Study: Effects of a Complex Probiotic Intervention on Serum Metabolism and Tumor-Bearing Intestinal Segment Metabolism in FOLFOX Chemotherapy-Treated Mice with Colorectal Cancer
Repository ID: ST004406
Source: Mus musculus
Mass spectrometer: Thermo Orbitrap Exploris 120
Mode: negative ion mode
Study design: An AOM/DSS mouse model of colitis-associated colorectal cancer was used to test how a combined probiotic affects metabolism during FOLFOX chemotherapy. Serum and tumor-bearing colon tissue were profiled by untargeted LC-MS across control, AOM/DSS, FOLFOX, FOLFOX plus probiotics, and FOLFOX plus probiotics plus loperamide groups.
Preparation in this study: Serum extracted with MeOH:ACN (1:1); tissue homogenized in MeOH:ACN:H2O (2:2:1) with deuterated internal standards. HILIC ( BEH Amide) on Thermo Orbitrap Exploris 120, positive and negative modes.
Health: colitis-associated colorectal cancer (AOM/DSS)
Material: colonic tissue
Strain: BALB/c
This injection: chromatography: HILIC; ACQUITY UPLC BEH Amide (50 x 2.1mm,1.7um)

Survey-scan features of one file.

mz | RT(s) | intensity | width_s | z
289.948 | 257 | 3.9e5 | 20 | -
205.035 | 257 | 3.5e5 | 8 | -
482.101 | 257 | 2.8e5 | 3 | -
229.046 | 257 | 2.5e5 | 3 | -
312.985 | 257 | 1.9e5 | 22 | -
198.954 | 257 | 1.8e5 | 24 | -
313.043 | 257 | 1.4e5 | 4 | -
271.938 | 257 | 1.2e5 | 13 | -
166.975 | 257 | 7.5e5 | 4 | -
196.976 | 257 | 5.2e5 | 3 | -
338.065 | 257 | 4.6e5 | 4 | -
366.926 | 257 | 4.0e5 | 18 | -
448.002 | 257 | 3.0e5 | 5 | -
290.945 | 257 | 2.2e5 | 20 | -
242.990 | 257 | 1.6e5 | 7 | -
274.140 | 258 | 4.4e5 | 4 | 1
324.972 | 258 | 1.9e5 | 4 | -
232.952 | 259 | 1.5e6 | 5 | -
310.956 | 259 | 1.4e6 | 3 | -
244.970 | 259 | 1.4e6 | 4 | -
310.929 | 259 | 7.7e5 | 4 | -
254.900 | 259 | 7.5e5 | 4 | -
214.941 | 259 | 6.5e5 | 4 | -
317.027 | 259 | 6.0e5 | 3 | -
322.043 | 259 | 5.5e5 | 5 | 1
581.085 | 259 | 3.1e5 | 3 | -
274.933 | 259 | 2.8e5 | 4 | -
176.956 | 259 | 2.8e5 | 4 | -
348.915 | 259 | 2.0e5 | 15 | -
258.959 | 259 | 1.9e5 | 5 | -
384.993 | 259 | 1.8e5 | 4 | -
332.938 | 259 | 1.8e5 | 4 | -
252.942 | 259 | 1.6e5 | 4 | -
370.923 | 259 | 1.6e5 | 2 | -
239.952 | 259 | 1.4e5 | 4 | -
266.951 | 259 | 1.3e5 | 4 | -
436.986 | 259 | 1.3e5 | 6 | -
202.119 | 260 | 2.0e5 | 6 | -
189.003 | 261 | 4.2e5 | 4 | -
289.114 | 261 | 5.6e5 | 4 | 1
362.049 | 261 | 5.0e5 | 6 | 1
311.096 | 261 | 1.3e5 | 3 | -
259.140 | 262 | 1.3e5 | 4 | -
640.138 | 263 | 5.3e5 | 3 | 1
610.111 | 263 | 4.5e5 | 3 | 1
337.039 | 263 | 1.6e5 | 7 | -
154.947 | 263 | 1.5e5 | 22 | -
441.032 | 263 | 1.2e5 | 4 | -
293.996 | 264 | 4.7e5 | 7 | -
447.061 | 264 | 3.0e5 | 4 | -
385.006 | 264 | 1.3e5 | 8 | -
282.957 | 264 | 1.3e5 | 22 | -
372.969 | 264 | 6.5e5 | 8 | 1
341.024 | 265 | 5.6e5 | 12 | 1
343.999 | 265 | 3.3e5 | 7 | -
258.037 | 265 | 3.1e5 | 6 | -
370.998 | 265 | 2.5e5 | 7 | -
336.999 | 265 | 1.9e5 | 5 | -
281.003 | 265 | 1.7e5 | 8 | -
371.973 | 265 | 1.4e5 | 8 | -
685.108 | 265 | 1.4e5 | 4 | -
322.017 | 265 | 1.2e5 | 5 | -
557.006 | 265 | 1.2e5 | 3 | -
460.984 | 265 | 1.2e5 | 7 | -
314.975 | 266 | 1.3e6 | 3 | -
378.980 | 266 | 1.1e6 | 4 | 1
349.016 | 266 | 8.2e5 | 4 | 1
394.954 | 266 | 4.3e5 | 4 | -
541.033 | 266 | 2.8e5 | 3 | -
639.009 | 266 | 2.5e5 | 3 | -
298.931 | 266 | 2.0e5 | 10 | -
514.913 | 266 | 1.8e5 | 5 | -
415.003 | 266 | 1.2e6 | 4 | 1
476.957 | 266 | 8.6e5 | 4 | 1
347.001 | 266 | 5.9e5 | 7 | 1
523.056 | 266 | 3.1e5 | 11 | 1
492.931 | 266 | 2.9e5 | 4 | -
498.939 | 266 | 2.8e5 | 4 | -
416.964 | 266 | 2.6e5 | 8 | -
662.155 | 266 | 2.4e5 | 4 | 1
445.014 | 266 | 2.2e5 | 8 | -
451.048 | 266 | 2.0e5 | 5 | -
596.916 | 266 | 1.8e5 | 4 | -
612.888 | 266 | 1.5e5 | 3 | -
417.209 | 266 | 1.5e5 | 3 | -
208.946 | 266 | 1.4e5 | 15 | -
276.894 | 266 | 1.2e5 | 6 | -
364.967 | 267 | 9.4e5 | 3 | -
184.985 | 267 | 8.0e5 | 17 | -
254.899 | 267 | 5.8e5 | 8 | -
310.956 | 267 | 5.7e5 | 6 | -
574.934 | 267 | 4.6e5 | 4 | -
454.975 | 267 | 4.4e5 | 8 | -
358.947 | 267 | 2.2e5 | 4 | 1
590.907 | 267 | 2.1e5 | 4 | -
340.967 | 267 | 1.6e5 | 6 | -
312.918 | 267 | 1.6e5 | 6 | -
324.972 | 267 | 1.4e5 | 7 | -
694.890 | 267 | 1.3e5 | 3 | -
252.942 | 268 | 5.9e5 | 7 | -
273.001 | 268 | 5.5e5 | 4 | -
252.951 | 268 | 5.1e5 | 8 | -
370.979 | 268 | 1.3e5 | 4 | -
326.988 | 268 | 1.2e5 | 12 | -
314.027 | 268 | 1.2e5 | 3 | -
582.116 | 268 | 7.4e5 | 3 | -
379.928 | 268 | 1.8e5 | 9 | -
290.554 | 268 | 1.5e5 | 3 | -
595.993 | 268 | 1.3e5 | 6 | -
266.967 | 268 | 1.3e5 | 11 | -
395.902 | 269 | 1.5e5 | 8 | -
256.969 | 270 | 1.4e6 | 3 | -
212.980 | 270 | 1.1e6 | 3 | -
387.116 | 270 | 2.8e5 | 4 | -
136.964 | 270 | 2.7e5 | 3 | -
400.040 | 270 | 1.8e5 | 6 | -
493.880 | 270 | 1.6e5 | 8 | -
275.016 | 270 | 1.6e5 | 5 | -
689.832 | 270 | 1.5e5 | 8 | -
297.954 | 270 | 1.3e5 | 7 | -
308.977 | 270 | 1.5e6 | 3 | -
455.924 | 270 | 5.3e5 | 8 | -
209.029 | 270 | 4.3e5 | 51 | -
281.030 | 270 | 3.9e5 | 5 | -
373.921 | 270 | 3.2e5 | 7 | -
275.944 | 270 | 3.0e5 | 8 | -
596.942 | 270 | 3.0e5 | 6 | -
258.985 | 270 | 2.9e5 | 3 | -
400.988 | 270 | 2.8e5 | 5 | -
165.040 | 270 | 2.8e5 | 71 | -
471.897 | 270 | 2.7e5 | 8 | -
498.966 | 270 | 2.7e5 | 6 | -
219.977 | 270 | 2.4e5 | 7 | -
618.002 | 270 | 2.1e5 | 5 | -
303.012 | 270 | 2.0e5 | 6 | 1
813.958 | 270 | 1.9e5 | 4 | -
234.940 | 270 | 1.9e5 | 3 | -
477.906 | 270 | 1.8e5 | 8 | -
591.856 | 270 | 1.7e5 | 9 | -
476.983 | 270 | 1.6e5 | 5 | -
505.987 | 270 | 1.3e5 | 4 | -
737.962 | 270 | 1.3e5 | 5 | -
716.901 | 270 | 1.3e5 | 5 | -
612.916 | 270 | 1.2e5 | 5 | -
259.970 | 271 | 9.7e5 | 8 | -
357.946 | 271 | 8.8e5 | 7 | -
306.961 | 271 | 6.1e5 | 3 | -
672.937 | 271 | 5.3e5 | 5 | -
335.965 | 271 | 5.0e5 | 7 | -
694.919 | 271 | 4.4e5 | 5 | -
574.960 | 271 | 4.1e5 | 6 | -
291.035 | 271 | 3.0e5 | 3 | -
222.014 | 271 | 2.9e5 | 8 | -
296.981 | 271 | 2.7e5 | 18 | -
715.981 | 271 | 2.5e5 | 4 | -
710.893 | 271 | 1.7e5 | 5 | -
555.863 | 271 | 1.5e5 | 9 | -
145.014 | 271 | 1.2e5 | 3 | -
158.925 | 272 | 4.8e5 | 21 | -
531.918 | 272 | 4.5e5 | 8 | -
433.941 | 272 | 4.4e5 | 7 | -
553.901 | 272 | 3.3e5 | 9 | -
651.876 | 272 | 3.0e5 | 9 | -
770.913 | 272 | 2.3e5 | 5 | -
792.896 | 272 | 2.3e5 | 5 | -
575.883 | 272 | 2.0e5 | 9 | -
377.920 | 272 | 1.4e5 | 7 | -
667.849 | 272 | 1.3e5 | 9 | -
390.899 | 272 | 2.5e5 | 16 | -
569.873 | 272 | 2.0e5 | 9 | -
629.894 | 272 | 1.7e5 | 9 | -
673.858 | 272 | 1.7e5 | 9 | -
368.050 | 272 | 1.5e5 | 7 | -
96.966 | 272 | 1.2e5 | 9 | -
400.027 | 273 | 5.8e5 | 2 | -
554.121 | 273 | 1.9e5 | 3 | -
462.065 | 273 | 1.7e5 | 3 | -
330.095 | 273 | 1.5e5 | 7 | -
709.119 | 274 | 1.4e6 | 3 | 1
731.101 | 274 | 2.9e5 | 3 | -
633.125 | 274 | 2.8e5 | 3 | -
807.096 | 274 | 2.3e5 | 3 | -
667.062 | 274 | 2.3e5 | 3 | 1
829.077 | 274 | 1.6e5 | 3 | -
306.066 | 274 | 1.4e5 | 3 | -
191.034 | 275 | 1.5e5 | 44 | -
98.973 | 275 | 1.2e5 | 25 | -
519.030 | 277 | 3.9e5 | 7 | -
617.006 | 277 | 2.2e5 | 6 | -
323.077 | 277 | 2.2e5 | 6 | -
714.983 | 277 | 1.8e5 | 7 | -
638.989 | 277 | 1.4e5 | 7 | -
736.965 | 277 | 1.3e5 | 7 | -
541.012 | 277 | 1.3e5 | 7 | -
191.007 | 277 | 3.4e5 | 50 | -
421.053 | 277 | 2.6e5 | 6 | -
812.959 | 277 | 1.4e5 | 6 | -
659.053 | 278 | 2.9e5 | 6 | 1
463.100 | 278 | 2.7e5 | 6 | -
855.006 | 278 | 1.7e5 | 6 | 1
583.059 | 278 | 1.6e5 | 5 | -
217.015 | 278 | 1.3e5 | 24 | -
168.042 | 279 | 1.3e6 | 7 | 1
378.011 | 279 | 1.0e6 | 8 | 1
573.964 | 279 | 8.2e5 | 8 | -
497.970 | 279 | 5.9e5 | 9 | -
399.993 | 279 | 4.7e5 | 9 | -
561.077 | 279 | 4.1e5 | 6 | 1
191.010 | 279 | 3.2e5 | 41 | -
757.030 | 279 | 2.5e5 | 6 | -
671.941 | 279 | 2.4e5 | 9 | -
415.967 | 279 | 1.8e5 | 9 | -
681.035 | 279 | 1.5e5 | 7 | -
241.058 | 279 | 1.5e5 | 9 | -
425.144 | 279 | 1.4e5 | 5 | -
709.896 | 279 | 1.3e5 | 9 | -
779.012 | 279 | 1.3e5 | 6 | -
595.947 | 279 | 4.6e5 | 9 | -
791.899 | 279 | 1.7e5 | 9 | -
519.953 | 279 | 1.5e5 | 11 | -
693.923 | 280 | 3.3e5 | 9 | -
513.944 | 280 | 2.2e5 | 11 | -
362.037 | 280 | 1.9e5 | 9 | -
611.920 | 280 | 1.8e5 | 10 | -
617.929 | 280 | 1.2e5 | 11 | -
338.987 | 281 | 1.4e6 | 10 | 1
512.821 | 282 | 2.8e5 | 18 | -
510.860 | 282 | 2.4e5 | 19 | -
178.884 | 282 | 1.5e5 | 26 | -
412.882 | 282 | 1.1e6 | 24 | -
194.937 | 282 | 8.6e5 | 21 | -
428.855 | 282 | 4.5e5 | 25 | -
312.941 | 282 | 1.7e5 | 11 | -
526.831 | 282 | 1.6e5 | 20 | -
196.950 | 282 | 1.4e5 | 22 | -
98.955 | 282 | 1.2e5 | 23 | -
368.998 | 282 | 1.2e5 | 9 | -
414.845 | 283 | 1.8e5 | 17 | -
314.904 | 284 | 1.5e6 | 40 | -
198.917 | 284 | 5.5e5 | 45 | -
534.803 | 284 | 2.0e5 | 17 | -
646.790 | 284 | 1.3e5 | 11 | -
216.928 | 284 | 1.5e6 | 45 | -
186.964 | 284 | 1.3e6 | 35 | -
236.902 | 284 | 1.1e6 | 32 | -
334.878 | 284 | 9.0e5 | 23 | 1
330.879 | 284 | 5.2e5 | 34 | -
336.886 | 284 | 5.0e5 | 33 | -
434.864 | 284 | 4.0e5 | 30 | -
532.841 | 284 | 3.1e5 | 15 | -
548.814 | 284 | 2.6e5 | 19 | -
174.937 | 284 | 2.0e5 | 11 | -
570.797 | 284 | 1.5e5 | 22 | -
630.816 | 284 | 1.4e5 | 12 | -
314.879 | 285 | 5.1e5 | 30 | -
232.902 | 285 | 4.7e5 | 46 | -
197.894 | 285 | 2.6e5 | 13 | -
454.837 | 285 | 2.4e5 | 28 | -
394.845 | 285 | 1.5e5 | 11 | -
625.184 | 286 | 2.9e5 | 3 | -
450.838 | 286 | 2.9e5 | 32 | -
156.936 | 287 | 2.3e5 | 31 | -
171.910 | 287 | 1.7e5 | 13 | -
228.920 | 288 | 1.3e6 | 29 | -
271.080 | 288 | 3.2e5 | 14 | -
291.082 | 288 | 2.5e5 | 17 | -
255.107 | 288 | 2.2e5 | 40 | -
586.993 | 288 | 2.1e5 | 10 | -
565.010 | 288 | 2.0e5 | 8 | -
369.058 | 288 | 1.9e5 | 11 | -
149.046 | 288 | 1.3e5 | 116 | -
608.975 | 288 | 1.2e5 | 9 | -
131.082 | 288 | 1.2e5 | 11 | -
173.104 | 289 | 1.4e6 | 13 | 1
343.994 | 289 | 9.8e5 | 11 | 1
467.034 | 289 | 4.6e5 | 9 | -
489.017 | 289 | 2.9e5 | 11 | -
309.036 | 289 | 1.3e5 | 14 | -
391.039 | 289 | 3.1e5 | 15 | -
293.062 | 290 | 3.4e5 | 16 | -
210.972 | 291 | 1.1e6 | 35 | -
159.965 | 291 | 4.1e5 | 49 | -
209.975 | 291 | 2.7e5 | 33 | -
281.014 | 291 | 1.6e5 | 32 | -
145.098 | 292 | 5.1e5 | 13 | 1
191.028 | 292 | 3.0e5 | 5 | -
265.056 | 292 | 1.7e5 | 10 | -
270.938 | 293 | 1.1e6 | 31 | -
269.942 | 293 | 2.7e5 | 31 | -
323.145 | 293 | 2.5e5 | 7 | -
118.998 | 293 | 4.7e5 | 33 | -
421.121 | 293 | 1.6e5 | 7 | -
271.938 | 293 | 1.3e5 | 30 | -
352.860 | 296 | 3.7e5 | 33 | -
415.016 | 300 | 1.3e5 | 26 | -
194.900 | 301 | 1.3e5 | 25 | -
472.820 | 303 | 1.8e5 | 30 | -
238.910 | 303 | 1.2e5 | 34 | -
330.996 | 303 | 2.7e5 | 36 | -
385.005 | 303 | 2.4e5 | 27 | -
456.846 | 303 | 1.4e5 | 31 | -
356.860 | 304 | 2.8e5 | 31 | -
276.894 | 305 | 2.5e5 | 32 | -
116.982 | 305 | 2.5e5 | 34 | -
274.871 | 306 | 4.5e5 | 29 | -
396.854 | 308 | 1.8e5 | 25 | -
412.827 | 308 | 1.4e5 | 22 | -
374.844 | 308 | 1.3e5 | 30 | -
178.972 | 309 | 8.2e5 | 58 | -
116.928 | 309 | 6.6e5 | 30 | -
371.973 | 309 | 5.7e5 | 20 | -
309.855 | 309 | 4.0e5 | 23 | -
348.915 | 309 | 3.6e5 | 29 | 1
306.856 | 309 | 3.4e5 | 22 | -
314.857 | 309 | 2.2e5 | 23 | -
352.848 | 309 | 1.7e5 | 18 | 1
270.888 | 309 | 1.5e5 | 18 | -
126.905 | 309 | 1.5e5 | 50 | -
287.952 | 310 | 1.5e6 | 29 | -
195.905 | 310 | 1.1e6 | 21 | 1
289.948 | 310 | 6.4e5 | 30 | 1
312.890 | 310 | 6.0e5 | 17 | 1
312.854 | 310 | 5.6e5 | 23 | -
293.996 | 310 | 4.6e5 | 27 | -
246.949 | 310 | 4.5e5 | 31 | -
310.854 | 310 | 4.4e5 | 22 | -
192.911 | 310 | 3.9e5 | 21 | -
330.900 | 310 | 3.8e5 | 15 | 1
450.947 | 310 | 3.8e5 | 20 | 1
290.945 | 310 | 3.7e5 | 30 | -
274.880 | 310 | 2.3e5 | 16 | -
308.854 | 310 | 2.2e5 | 21 | -
274.989 | 310 | 1.9e5 | 24 | -
284.918 | 310 | 1.6e5 | 19 | -
176.895 | 310 | 1.5e5 | 21 | -
238.869 | 310 | 1.5e5 | 23 | -
256.918 | 310 | 1.3e5 | 43 | -
232.952 | 310 | 1.2e5 | 20 | -
366.926 | 310 | 1.5e6 | 20 | 1
234.913 | 310 | 1.5e6 | 19 | -
252.923 | 310 | 1.1e6 | 18 | -
262.952 | 310 | 1.1e6 | 25 | -
82.954 | 310 | 6.2e5 | 38 | -
350.859 | 310 | 5.2e5 | 12 | 1
313.003 | 310 | 5.0e5 | 34 | -
196.903 | 310 | 3.3e5 | 21 | -
147.029 | 310 | 2.6e5 | 89 | -
311.855 | 310 | 2.4e5 | 23 | -
240.870 | 310 | 1.8e5 | 26 | -
384.833 | 310 | 1.5e5 | 13 | -
280.909 | 310 | 1.4e5 | 35 | -
235.912 | 310 | 1.4e5 | 19 | -
237.870 | 310 | 1.4e5 | 26 | -
340.930 | 311 | 7.2e5 | 17 | 1
273.882 | 311 | 5.6e5 | 19 | -
181.947 | 311 | 4.3e5 | 38 | -
365.929 | 311 | 4.1e5 | 20 | -
298.931 | 311 | 3.8e5 | 38 | -
444.903 | 311 | 3.2e5 | 12 | 1
390.980 | 311 | 3.0e5 | 24 | 1
84.951 | 311 | 2.4e5 | 33 | -
390.831 | 311 | 2.3e5 | 13 | -
260.975 | 311 | 2.1e5 | 29 | -
388.831 | 311 | 1.8e5 | 13 | -
387.832 | 311 | 1.7e5 | 12 | -
312.007 | 311 | 1.4e5 | 32 | -
311.168 | 312 | 2.4e5 | 21 | 1
154.062 | 312 | 2.3e5 | 37 | -
254.883 | 312 | 2.0e5 | 10 | -
173.965 | 312 | 1.9e5 | 29 | -
272.893 | 312 | 1.7e5 | 11 | -
260.909 | 312 | 1.5e5 | 12 | -
301.905 | 312 | 1.5e5 | 30 | -
132.030 | 312 | 2.4e5 | 33 | -
166.983 | 313 | 5.9e5 | 34 | -
227.004 | 313 | 2.4e5 | 34 | -
200.943 | 313 | 2.3e5 | 27 | -
499.148 | 313 | 1.5e5 | 18 | -
247.989 | 314 | 3.2e5 | 24 | -
282.957 | 314 | 2.4e5 | 20 | -
380.933 | 315 | 1.2e5 | 19 | -
172.957 | 316 | 1.2e6 | 22 | -
232.978 | 316 | 2.1e5 | 21 | -
336.898 | 317 | 3.2e5 | 27 | -
173.957 | 317 | 1.3e5 | 22 | -
154.947 | 318 | 8.4e5 | 23 | -
232.924 | 318 | 3.3e5 | 23 | -
196.994 | 318 | 1.9e5 | 26 | -
208.934 | 318 | 1.3e5 | 19 | -
313.930 | 318 | 6.5e5 | 20 | -
236.952 | 318 | 2.9e5 | 26 | -
314.928 | 318 | 1.9e5 | 26 | -
223.019 | 320 | 1.8e5 | 27 | -
237.950 | 320 | 1.5e5 | 23 | -
254.959 | 320 | 1.3e5 | 73 | -
283.028 | 320 | 1.3e5 | 36 | -
275.934 | 321 | 1.5e5 | 34 | -
278.000 | 323 | 1.4e5 | 24 | -
278.928 | 324 | 1.6e5 | 36 | -
258.921 | 326 | 1.7e5 | 35 | -
418.902 | 328 | 1.6e5 | 32 | 1
276.931 | 330 | 5.8e5 | 35 | -
